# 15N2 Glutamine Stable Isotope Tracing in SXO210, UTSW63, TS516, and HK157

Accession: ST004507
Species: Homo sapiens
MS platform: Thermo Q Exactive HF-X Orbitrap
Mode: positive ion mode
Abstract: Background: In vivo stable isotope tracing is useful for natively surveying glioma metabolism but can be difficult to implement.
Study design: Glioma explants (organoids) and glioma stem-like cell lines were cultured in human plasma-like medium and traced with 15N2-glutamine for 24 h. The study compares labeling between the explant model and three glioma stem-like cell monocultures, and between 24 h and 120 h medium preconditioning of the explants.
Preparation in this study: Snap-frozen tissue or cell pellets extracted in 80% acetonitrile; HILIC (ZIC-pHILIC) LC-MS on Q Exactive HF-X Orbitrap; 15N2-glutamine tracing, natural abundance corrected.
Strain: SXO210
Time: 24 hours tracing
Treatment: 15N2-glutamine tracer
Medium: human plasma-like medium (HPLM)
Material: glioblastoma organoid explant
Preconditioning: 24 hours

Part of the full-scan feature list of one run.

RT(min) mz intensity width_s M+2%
8.74 71.060 4.8e4 12 -
8.74 394.052 4.5e4 13 -
8.74 400.242 3.8e4 23 -
8.74 204.123 3.3e4 16 -
8.74 249.122 3.1e4 15 -
8.76 212.100 2.4e5 16 -
8.76 497.069 1.1e5 13 -
8.76 264.926 8.9e4 27 -
8.76 296.101 3.9e4 22 -
8.76 212.112 3.6e4 23 -
8.76 189.073 3.5e4 17 -
8.76 563.014 3.4e4 10 -
8.78 212.098 2.8e5 9 -
8.78 112.050 5.5e4 33 -
8.78 160.060 4.2e4 35 -
8.78 73.065 4.1e4 31 -
8.78 198.123 3.3e4 8 -
8.79 124.087 4.7e5 9 -
8.79 156.076 2.8e5 94 -
8.79 242.945 9.7e4 33 -
8.79 212.152 7.6e4 18 -
8.79 189.015 6.6e4 18 -
8.79 235.080 5.4e4 17 -
8.81 167.033 2.2e5 20 -
8.81 212.101 1.8e5 14 -
8.81 315.066 1.3e5 14 -
8.81 72.044 7.9e4 12 -
8.81 140.081 3.3e4 10 -
8.81 246.996 3.3e4 21 -
8.83 226.971 4.7e5 33 -
8.83 399.004 7.4e4 20 -
8.83 287.032 4.1e4 24 -
8.83 270.147 3.3e4 9 -
8.83 344.226 3.2e4 7 -
8.83 356.068 3.2e4 25 -
8.85 248.953 1.6e5 23 -
8.85 212.089 1.1e5 29 -
8.85 414.978 8.3e4 14 -
8.85 420.986 4.3e4 20 -
8.85 422.084 4.2e4 21 -
